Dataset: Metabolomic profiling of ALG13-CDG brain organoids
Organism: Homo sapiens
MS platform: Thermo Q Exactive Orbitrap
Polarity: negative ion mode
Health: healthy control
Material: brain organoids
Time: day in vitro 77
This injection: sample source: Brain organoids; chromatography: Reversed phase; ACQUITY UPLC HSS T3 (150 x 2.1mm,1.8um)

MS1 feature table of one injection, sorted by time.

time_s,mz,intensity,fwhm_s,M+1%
695,390.231,5.7e5,43,-
695,251.070,5.5e6,13,8
696,87.045,1.4e7,2,-
696,101.024,1.0e7,34,-
697,87.045,1.5e7,3,-
697,166.018,5.9e6,10,3
697,162.023,2.2e6,10,7
699,155.002,7.9e6,2,-
699,130.944,1.2e7,2,-
699,89.025,1.1e7,6,-
700,87.045,1.7e7,2,-
700,103.040,1.4e7,3,-
700,96.970,1.1e7,6,-
702,103.040,1.5e7,2,-
702,230.176,5.7e5,89,-
703,131.035,1.9e6,14,-
703,96.970,1.1e7,4,-
703,99.009,1.9e6,16,-
703,234.135,1.9e6,159,-
704,116.921,3.6e6,25,-
705,89.024,1.2e7,5,-
706,103.040,1.4e7,49,-
706,130.944,1.4e7,5,-
706,218.140,9.2e6,97,-
706,100.934,6.1e6,146,-
706,158.119,5.3e6,214,-
706,132.924,4.4e6,250,-
706,172.958,3.2e6,75,-
706,156.067,1.5e6,42,-
706,153.019,7.5e5,38,-
706,128.950,7.2e5,245,-
706,261.038,6.7e5,14,-
706,192.034,6.3e5,9,-
706,133.992,6.3e5,16,-
706,232.979,6.2e5,71,-
706,174.908,6.1e5,217,-
706,173.910,5.6e5,218,-
706,89.025,1.1e7,3,-
706,362.065,7.1e5,10,14
707,117.056,8.5e6,5,-
708,340.070,3.6e6,9,12
709,131.071,9.3e5,16,-
709,171.078,6.2e5,9,-
710,100.934,5.9e6,5,-
712,114.020,1.0e7,4,4
712,96.970,9.6e6,14,-
712,199.059,1.5e6,9,8
712,228.049,7.5e5,9,-
713,146.046,2.5e6,11,5
716,339.039,7.1e5,17,-
716,158.025,1.6e6,2,-
717,317.057,6.6e6,19,8
721,88.040,2.6e6,5,-
721,219.101,2.6e6,10,6
721,328.101,2.3e6,11,13
721,306.119,2.3e6,10,-
721,320.134,1.8e6,10,14
721,342.116,1.3e6,10,-
721,286.090,6.1e5,11,-
721,146.082,7.5e6,10,-
721,318.028,7.0e6,11,9
721,220.107,6.4e6,11,11
721,129.056,5.7e6,3,-
721,218.097,4.9e6,7,-
721,316.079,4.8e6,10,9
721,254.080,4.5e6,12,9
721,459.196,4.0e6,7,22
721,220.110,2.5e6,10,-
721,281.099,1.4e6,11,-
721,71.050,1.1e6,9,-
721,382.109,8.5e5,10,-
721,240.085,7.1e5,11,-
722,159.066,1.0e6,16,-
723,88.040,2.6e6,6,-
724,155.002,6.3e6,3,-
724,119.035,5.5e6,2,-
724,218.111,1.6e6,9,-
724,319.031,6.0e5,10,-
724,218.109,3.7e6,7,-
724,199.001,7.0e5,17,-
725,130.944,1.2e7,5,-
725,218.114,7.1e5,5,-
725,211.059,5.9e5,11,-
726,129.056,1.7e7,7,6
726,218.113,7.9e5,11,-
728,364.081,7.6e6,10,14
728,386.063,6.2e5,9,-
729,218.139,8.5e6,6,-
729,155.002,7.1e6,6,-
732,200.166,1.4e6,100,13
734,130.944,1.2e7,2,-
735,212.075,9.2e6,102,-
735,155.002,7.0e6,9,-
735,147.066,4.2e6,34,7
735,117.929,3.0e6,109,-
735,145.051,1.6e6,68,7
735,227.041,7.3e5,102,-
735,141.056,6.9e5,57,-
735,158.893,6.1e5,67,-
735,96.970,7.9e6,14,-
